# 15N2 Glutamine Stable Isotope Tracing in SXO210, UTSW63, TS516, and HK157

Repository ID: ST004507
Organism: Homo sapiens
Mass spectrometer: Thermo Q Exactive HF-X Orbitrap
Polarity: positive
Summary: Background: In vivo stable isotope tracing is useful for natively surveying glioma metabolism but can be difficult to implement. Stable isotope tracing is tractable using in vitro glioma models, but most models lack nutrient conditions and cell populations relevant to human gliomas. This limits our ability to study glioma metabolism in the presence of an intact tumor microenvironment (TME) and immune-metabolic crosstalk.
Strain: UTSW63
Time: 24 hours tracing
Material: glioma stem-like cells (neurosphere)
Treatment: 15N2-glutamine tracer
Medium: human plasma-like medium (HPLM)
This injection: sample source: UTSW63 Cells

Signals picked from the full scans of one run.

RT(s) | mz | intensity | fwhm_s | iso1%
433 | 106.086 | 6.3e4 | 33 | -
433 | 189.073 | 5.8e4 | 20 | -
433 | 261.097 | 5.5e4 | 6 | -
433 | 298.047 | 4.7e4 | 6 | -
433 | 102.055 | 4.6e4 | 20 | -
433 | 461.114 | 4.4e4 | 6 | -
433 | 185.128 | 4.3e4 | 6 | -
433 | 213.123 | 3.3e4 | 14 | -
433 | 455.106 | 3.2e4 | 5 | -
433 | 310.200 | 3.1e4 | 15 | -
433 | 336.846 | 3.0e4 | 20 | -
433 | 207.159 | 2.6e4 | 12 | -
433 | 149.059 | 2.6e4 | 14 | -
433 | 81.988 | 2.5e4 | 9 | -
433 | 252.143 | 2.1e4 | 9 | -
433 | 224.062 | 2.0e4 | 16 | -
434 | 205.067 | 1.2e5 | 11 | -
434 | 74.097 | 1.1e5 | 7 | -
434 | 198.072 | 9.3e4 | 8 | -
434 | 338.883 | 6.2e4 | 35 | -
434 | 337.966 | 4.6e4 | 7 | -
434 | 248.035 | 4.3e4 | 13 | -
434 | 198.068 | 4.2e4 | 7 | -
434 | 786.161 | 3.9e4 | 9 | -
434 | 90.074 | 3.6e4 | 9 | -
434 | 109.101 | 3.5e4 | 14 | -
434 | 359.027 | 2.8e4 | 37 | -
434 | 424.092 | 2.8e4 | 5 | -
434 | 284.133 | 2.8e4 | 13 | -
434 | 253.044 | 2.7e4 | 15 | -
434 | 383.043 | 2.2e4 | 27 | -
434 | 421.172 | 2.2e4 | 20 | -
434 | 356.069 | 2.0e4 | 21 | -
434 | 296.101 | 2.0e4 | 20 | -
436 | 136.061 | 1.5e5 | 47 | -
436 | 295.102 | 9.9e4 | 69 | -
436 | 269.017 | 5.4e4 | 18 | -
436 | 385.127 | 4.5e4 | 9 | -
436 | 380.867 | 3.3e4 | 19 | -
436 | 222.004 | 2.3e4 | 8 | -
436 | 257.999 | 2.3e4 | 30 | -
436 | 75.100 | 2.3e4 | 23 | -
437 | 160.107 | 1.8e5 | 11 | -
437 | 144.065 | 3.3e4 | 21 | -
437 | 180.086 | 3.2e4 | 14 | -
437 | 442.856 | 3.1e4 | 19 | -
437 | 167.078 | 2.9e4 | 5 | -
437 | 232.061 | 2.4e4 | 9 | -
437 | 98.060 | 2.3e4 | 6 | -
437 | 308.090 | 2.0e4 | 9 | -
438 | 175.107 | 1.1e5 | 8 | -
438 | 210.079 | 4.3e4 | 16 | -
438 | 100.039 | 2.9e4 | 18 | -
438 | 156.113 | 2.5e4 | 6 | -
439 | 203.052 | 1.9e5 | 13 | -
439 | 219.026 | 1.1e5 | 13 | -
439 | 122.084 | 3.4e4 | 9 | -
439 | 122.106 | 3.4e4 | 25 | -
439 | 314.145 | 3.2e4 | 15 | -
439 | 378.831 | 3.0e4 | 15 | -
439 | 294.876 | 2.6e4 | 9 | -
439 | 278.902 | 2.5e4 | 26 | -
439 | 513.943 | 2.3e4 | 9 | -
439 | 534.872 | 2.3e4 | 8 | -
439 | 157.133 | 2.3e4 | 9 | -
440 | 123.084 | 1.1e5 | 19 | -
440 | 133.982 | 9.4e4 | 14 | -
440 | 125.071 | 4.8e4 | 19 | -
440 | 165.930 | 2.6e4 | 12 | -
440 | 290.268 | 2.6e4 | 6 | -
440 | 376.896 | 2.2e4 | 8 | -
442 | 202.037 | 1.1e5 | 6 | -
442 | 147.022 | 1.0e5 | 8 | -
442 | 207.017 | 4.9e4 | 27 | -
442 | 235.079 | 3.4e4 | 19 | -
442 | 116.890 | 2.3e4 | 6 | -
443 | 369.120 | 6.8e4 | 35 | -
443 | 424.994 | 4.0e4 | 13 | -
443 | 122.106 | 3.9e4 | 14 | -
443 | 307.025 | 3.7e4 | 14 | -
443 | 398.838 | 3.5e4 | 9 | -
443 | 480.916 | 2.8e4 | 7 | -
444 | 187.071 | 1.5e5 | 6 | -
444 | 402.178 | 1.2e5 | 34 | 15
444 | 186.033 | 9.9e4 | 20 | -
444 | 74.060 | 6.2e4 | 11 | -
444 | 448.116 | 6.2e4 | 3 | -
444 | 126.970 | 5.6e4 | 28 | -
444 | 331.044 | 5.0e4 | 3 | -
445 | 98.919 | 1.4e5 | 20 | -
445 | 208.169 | 5.5e4 | 19 | -
446 | 336.086 | 1.6e5 | 9 | -
446 | 248.058 | 8.4e4 | 77 | -
447 | 400.038 | 2.1e5 | 10 | -
447 | 223.063 | 1.9e5 | 13 | -
447 | 171.035 | 1.7e5 | 13 | -
448 | 81.070 | 3.1e5 | 18 | -
448 | 430.087 | 2.8e5 | 11 | -
448 | 86.060 | 2.7e5 | 17 | -
448 | 221.018 | 2.0e5 | 9 | -
448 | 354.023 | 1.7e5 | 8 | -
450 | 131.679 | 3.1e5 | 9 | -
450 | 338.049 | 2.8e5 | 11 | -
450 | 132.476 | 2.8e5 | 11 | -
450 | 313.142 | 2.2e5 | 13 | -
450 | 362.082 | 2.1e5 | 7 | -
450 | 91.058 | 1.9e5 | 14 | -
450 | 207.988 | 1.9e5 | 7 | -
450 | 239.094 | 1.8e5 | 10 | -
450 | 77.565 | 1.4e5 | 7 | -
450 | 385.152 | 1.4e5 | 11 | -
450 | 80.306 | 1.3e5 | 8 | -
450 | 77.621 | 1.3e5 | 11 | -
451 | 329.091 | 3.0e5 | 6 | -
451 | 285.127 | 2.8e5 | 5 | -
451 | 345.065 | 2.7e5 | 6 | -
451 | 300.859 | 1.9e5 | 11 | -
451 | 298.063 | 1.7e5 | 8 | -
451 | 87.055 | 1.6e5 | 10 | -
451 | 77.576 | 1.3e5 | 9 | -
452 | 152.021 | 2.0e5 | 5 | -
452 | 99.055 | 1.9e5 | 14 | -
452 | 194.117 | 1.9e5 | 7 | -
453 | 210.053 | 3.1e5 | 13 | -
454 | 224.834 | 2.8e5 | 10 | -
454 | 129.065 | 1.5e5 | 9 | -
455 | 114.073 | 2.3e5 | 50 | -
455 | 132.091 | 2.1e5 | 9 | -
455 | 128.953 | 1.4e5 | 5 | -
456 | 164.029 | 2.9e5 | 5 | -
456 | 216.014 | 1.2e5 | 6 | -
458 | 178.058 | 2.7e5 | 8 | -
458 | 156.112 | 1.1e5 | 9 | -
458 | 208.117 | 7.6e4 | 7 | -
458 | 156.079 | 6.6e4 | 6 | -
458 | 199.038 | 6.6e4 | 3 | -
458 | 215.124 | 6.1e4 | 6 | -
458 | 186.123 | 4.9e4 | 9 | -
459 | 200.040 | 1.4e5 | 6 | -
459 | 112.112 | 4.9e4 | 6 | -
459 | 376.896 | 4.3e4 | 5 | -
459 | 109.076 | 4.2e4 | 7 | -
460 | 153.063 | 5.7e4 | 5 | -
461 | 82.945 | 2.8e5 | 7 | -
461 | 98.918 | 2.7e5 | 12 | -
461 | 114.893 | 1.3e5 | 7 | -
461 | 212.838 | 8.2e4 | 5 | -
461 | 222.083 | 5.2e4 | 5 | -
461 | 270.797 | 3.9e4 | 7 | -
461 | 304.742 | 3.6e4 | 5 | -
462 | 114.892 | 3.0e5 | 6 | -
462 | 203.052 | 2.6e5 | 3 | -
462 | 243.917 | 2.6e5 | 11 | -
462 | 334.911 | 2.2e5 | 6 | -
462 | 322.999 | 1.8e5 | 6 | -
462 | 146.092 | 1.7e5 | 9 | -
462 | 303.872 | 1.2e5 | 5 | -
462 | 245.915 | 1.2e5 | 11 | -
462 | 377.805 | 8.0e4 | 5 | -
462 | 214.835 | 7.5e4 | 6 | -
462 | 93.044 | 7.2e4 | 10 | -
462 | 170.854 | 5.6e4 | 5 | -
462 | 111.091 | 4.8e4 | 6 | -
462 | 223.080 | 3.8e4 | 7 | -
463 | 205.081 | 2.6e5 | 10 | -
463 | 210.079 | 2.4e5 | 10 | -
463 | 292.101 | 2.2e5 | 6 | -
463 | 390.913 | 2.0e5 | 6 | -
463 | 227.943 | 1.9e5 | 10 | -
463 | 162.075 | 1.8e5 | 9 | -
463 | 290.133 | 1.7e5 | 5 | -
463 | 259.891 | 1.4e5 | 9 | -
463 | 285.902 | 1.0e5 | 8 | -
463 | 123.078 | 8.6e4 | 3 | -
463 | 111.055 | 7.9e4 | 10 | -
463 | 448.872 | 7.8e4 | 7 | -
463 | 473.197 | 7.5e4 | 3 | -
463 | 125.071 | 7.1e4 | 7 | -
463 | 159.076 | 6.8e4 | 7 | -
463 | 158.081 | 4.6e4 | 5 | -
463 | 96.044 | 4.0e4 | 8 | -
463 | 117.065 | 3.9e4 | 7 | -
463 | 213.159 | 3.0e4 | 7 | -
465 | 141.113 | 3.1e5 | 18 | -
465 | 715.061 | 2.9e5 | 7 | -
465 | 293.096 | 2.8e5 | 6 | -
465 | 711.067 | 2.5e5 | 8 | -
465 | 235.091 | 2.5e5 | 8 | -
465 | 717.058 | 1.5e5 | 7 | -
465 | 156.984 | 8.8e4 | 6 | -
465 | 82.052 | 7.8e4 | 13 | -
465 | 537.910 | 7.2e4 | 6 | -
465 | 177.086 | 4.5e4 | 6 | -
465 | 145.097 | 4.4e4 | 7 | -
466 | 333.062 | 2.8e5 | 5 | -
466 | 709.069 | 1.6e5 | 6 | -
466 | 171.981 | 9.4e4 | 10 | -
466 | 262.110 | 5.6e4 | 16 | -
467 | 97.028 | 3.1e5 | 6 | -
467 | 773.074 | 2.9e5 | 5 | -
467 | 308.089 | 2.4e5 | 8 | -
467 | 524.056 | 2.4e5 | 10 | -
467 | 626.947 | 2.3e5 | 7 | -
467 | 545.028 | 1.9e5 | 5 | -
467 | 127.038 | 1.9e5 | 7 | -
467 | 642.920 | 1.9e5 | 7 | -
467 | 165.975 | 1.7e5 | 6 | -
467 | 310.973 | 1.5e5 | 6 | -
467 | 473.943 | 1.3e5 | 6 | -
467 | 94.045 | 1.1e5 | 9 | -
467 | 408.885 | 1.1e5 | 8 | -
467 | 187.071 | 9.8e4 | 9 | -
467 | 203.931 | 9.6e4 | 9 | -
467 | 348.068 | 6.3e4 | 8 | -
467 | 314.145 | 6.2e4 | 15 | -
467 | 325.051 | 5.5e4 | 10 | -
468 | 131.046 | 3.1e5 | 5 | -
468 | 364.903 | 3.0e5 | 8 | -
468 | 539.019 | 2.3e5 | 5 | -
468 | 294.999 | 2.2e5 | 7 | -
468 | 403.131 | 2.1e5 | 6 | -
468 | 610.973 | 1.8e5 | 5 | -
468 | 127.019 | 1.8e5 | 6 | -
468 | 428.035 | 1.8e5 | 9 | -
468 | 334.953 | 1.6e5 | 3 | -
468 | 126.026 | 1.4e5 | 7 | -
468 | 149.999 | 1.4e5 | 7 | -
468 | 580.022 | 1.4e5 | 10 | -
468 | 106.086 | 1.3e5 | 9 | -
468 | 253.031 | 1.3e5 | 6 | -
468 | 350.926 | 1.3e5 | 7 | -
468 | 300.859 | 1.2e5 | 9 | -
468 | 511.899 | 1.2e5 | 6 | -
468 | 383.076 | 1.2e5 | 7 | -
468 | 374.940 | 1.1e5 | 8 | -
468 | 154.085 | 9.6e4 | 11 | -
468 | 165.973 | 9.3e4 | 5 | -
468 | 222.083 | 8.9e4 | 6 | -
468 | 187.955 | 8.6e4 | 7 | -
468 | 77.598 | 6.0e4 | 8 | -
469 | 269.126 | 2.8e5 | 7 | -
469 | 187.957 | 1.8e5 | 9 | -
469 | 74.097 | 1.8e5 | 9 | -
469 | 224.833 | 1.3e5 | 8 | -
469 | 211.011 | 8.4e4 | 8 | -
469 | 172.152 | 7.3e4 | 10 | -
469 | 465.142 | 7.1e4 | 10 | -
469 | 77.564 | 4.7e4 | 10 | -
470 | 354.009 | 2.0e5 | 5 | -
470 | 140.985 | 1.6e5 | 16 | -
470 | 187.030 | 1.4e5 | 5 | -
470 | 316.054 | 8.6e4 | 5 | -
470 | 93.021 | 7.4e4 | 20 | -
470 | 124.039 | 4.6e4 | 7 | -
471 | 702.069 | 2.7e5 | 7 | -
471 | 586.030 | 2.2e5 | 8 | -
471 | 136.061 | 1.9e5 | 13 | -
471 | 338.035 | 1.9e5 | 5 | -
471 | 359.090 | 1.7e5 | 5 | -
471 | 708.077 | 1.5e5 | 10 | -
471 | 602.003 | 1.5e5 | 6 | -
471 | 151.047 | 1.4e5 | 5 | -
471 | 205.129 | 7.4e4 | 6 | -
473 | 222.987 | 2.6e5 | 5 | -
473 | 375.064 | 1.7e5 | 5 | -
473 | 264.972 | 1.4e5 | 6 | -
473 | 724.050 | 1.1e5 | 6 | -
473 | 768.087 | 8.2e4 | 10 | -
473 | 248.998 | 8.1e4 | 5 | -
473 | 790.068 | 8.0e4 | 7 | -
473 | 433.022 | 4.6e4 | 5 | -
473 | 126.055 | 3.8e4 | 9 | -
474 | 145.097 | 5.0e4 | 10 | -
474 | 199.038 | 4.4e4 | 16 | -
474 | 290.268 | 2.6e4 | 9 | -
475 | 157.108 | 2.5e4 | 7 | -
475 | 406.984 | 2.4e4 | 9 | -
476 | 495.099 | 1.0e5 | 9 | -
476 | 104.992 | 8.0e4 | 23 | -
476 | 320.872 | 7.0e4 | 9 | -
476 | 338.883 | 6.5e4 | 16 | -
476 | 511.073 | 4.3e4 | 6 | -
476 | 392.869 | 3.9e4 | 8 | -
476 | 87.044 | 3.8e4 | 8 | -
476 | 376.896 | 3.6e4 | 11 | -
476 | 336.846 | 3.5e4 | 9 | -
476 | 513.942 | 3.4e4 | 9 | -
476 | 138.066 | 2.7e4 | 9 | -
477 | 473.117 | 2.9e5 | 9 | 13
477 | 517.081 | 6.2e4 | 7 | -
477 | 396.841 | 5.2e4 | 9 | -
477 | 534.872 | 3.6e4 | 8 | -
477 | 517.902 | 3.4e4 | 8 | -
477 | 294.876 | 2.3e4 | 9 | -
478 | 192.998 | 1.8e5 | 6 | -
478 | 344.064 | 1.2e5 | 8 | -
478 | 278.902 | 3.7e4 | 12 | -
478 | 144.065 | 3.6e4 | 22 | -
478 | 353.026 | 3.5e4 | 9 | -
478 | 442.856 | 3.3e4 | 9 | -
478 | 194.996 | 2.9e4 | 11 | -
478 | 441.860 | 2.1e4 | 7 | -
480 | 177.024 | 1.8e5 | 8 | -
480 | 128.953 | 1.2e5 | 11 | -
480 | 87.055 | 9.0e4 | 9 | -
480 | 322.909 | 5.8e4 | 11 | -
480 | 518.898 | 5.1e4 | 9 | -
480 | 109.076 | 3.6e4 | 12 | -
480 | 337.886 | 2.7e4 | 9 | -
480 | 122.096 | 2.1e4 | 7 | -
481 | 155.042 | 2.2e5 | 7 | -
481 | 304.898 | 9.2e4 | 13 | -
481 | 382.875 | 4.9e4 | 11 | -
481 | 380.867 | 4.1e4 | 8 | -
481 | 199.998 | 3.3e4 | 13 | -
481 | 171.016 | 2.9e4 | 8 | -
481 | 208.972 | 2.6e4 | 8 | -
481 | 412.887 | 2.4e4 | 7 | -
482 | 76.039 | 6.1e4 | 8 | -
482 | 398.849 | 5.9e4 | 11 | -
482 | 244.932 | 4.8e4 | 9 | -
482 | 269.098 | 3.2e4 | 12 | -
482 | 122.083 | 2.7e4 | 5 | -
483 | 160.901 | 9.4e4 | 15 | -
483 | 120.003 | 6.1e4 | 7 | -
483 | 285.994 | 5.6e4 | 8 | -
483 | 487.963 | 5.0e4 | 9 | -
483 | 251.069 | 4.3e4 | 3 | -
483 | 76.051 | 3.8e4 | 5 | -
483 | 187.126 | 3.7e4 | 6 | -
483 | 303.902 | 3.3e4 | 3 | -
484 | 264.013 | 1.2e5 | 9 | -
484 | 279.987 | 6.3e4 | 8 | -
484 | 77.042 | 5.1e4 | 6 | -
484 | 186.123 | 4.7e4 | 17 | -
484 | 503.938 | 4.6e4 | 5 | -
484 | 178.035 | 3.1e4 | 7 | -
485 | 300.005 | 1.4e5 | 12 | -
485 | 449.086 | 1.3e5 | 6 | -
485 | 531.078 | 7.8e4 | 8 | -
485 | 447.079 | 7.6e4 | 3 | -
485 | 301.968 | 7.1e4 | 9 | -
485 | 184.730 | 5.7e4 | 7 | -
485 | 553.059 | 5.0e4 | 6 | -
487 | 98.984 | 2.5e5 | 8 | -
487 | 395.159 | 2.2e5 | 6 | -
487 | 228.036 | 2.2e5 | 9 | -
487 | 405.093 | 1.8e5 | 7 | -
487 | 183.061 | 1.4e5 | 49 | -
487 | 244.010 | 1.3e5 | 9 | -
487 | 411.101 | 1.3e5 | 6 | -
487 | 443.091 | 1.2e5 | 7 | -
487 | 146.981 | 1.1e5 | 7 | -
487 | 453.101 | 1.0e5 | 5 | -
487 | 417.142 | 1.0e5 | 5 | -
487 | 168.963 | 8.6e4 | 10 | -
487 | 306.013 | 6.3e4 | 7 | -
487 | 237.115 | 5.0e4 | 20 | -
487 | 117.065 | 3.9e4 | 17 | -
487 | 225.042 | 3.9e4 | 17 | -
488 | 179.048 | 2.9e5 | 8 | -
488 | 224.835 | 2.1e5 | 12 | -
488 | 529.111 | 1.6e5 | 5 | -
488 | 340.027 | 1.3e5 | 7 | -
488 | 421.109 | 1.2e5 | 7 | -
488 | 263.049 | 1.1e5 | 6 | -
488 | 666.129 | 9.3e4 | 8 | -
488 | 348.069 | 8.6e4 | 9 | -
488 | 573.075 | 6.8e4 | 9 | -
488 | 270.147 | 6.3e4 | 16 | -
488 | 331.069 | 5.8e4 | 7 | -
488 | 198.052 | 4.6e4 | 7 | -
488 | 258.109 | 4.0e4 | 9 | -
488 | 100.039 | 3.0e4 | 13 | -
489 | 184.067 | 2.8e5 | 7 | -
489 | 269.127 | 2.1e5 | 16 | -
489 | 184.086 | 1.6e5 | 8 | -
489 | 557.101 | 1.6e5 | 8 | -
489 | 224.833 | 1.6e5 | 16 | -
489 | 551.092 | 1.6e5 | 8 | -
489 | 309.087 | 1.4e5 | 11 | -
489 | 88.039 | 1.1e5 | 7 | -
489 | 291.063 | 9.9e4 | 6 | -
489 | 366.023 | 9.8e4 | 13 | -
489 | 170.096 | 6.2e4 | 21 | -
489 | 268.131 | 6.2e4 | 10 | -
489 | 77.021 | 6.1e4 | 7 | -
489 | 386.067 | 5.9e4 | 5 | -
490 | 233.058 | 1.8e5 | 7 | -
490 | 213.098 | 1.6e5 | 16 | -
490 | 254.018 | 1.5e5 | 8 | -
490 | 260.026 | 1.3e5 | 9 | -
490 | 199.180 | 9.3e4 | 14 | -
490 | 150.013 | 8.9e4 | 3 | -
490 | 100.021 | 8.6e4 | 7 | -
490 | 276.000 | 8.4e4 | 7 | -
490 | 162.021 | 7.6e4 | 10 | -
490 | 257.137 | 6.2e4 | 8 | -
490 | 104.087 | 5.3e4 | 8 | -
490 | 207.017 | 4.5e4 | 14 | -
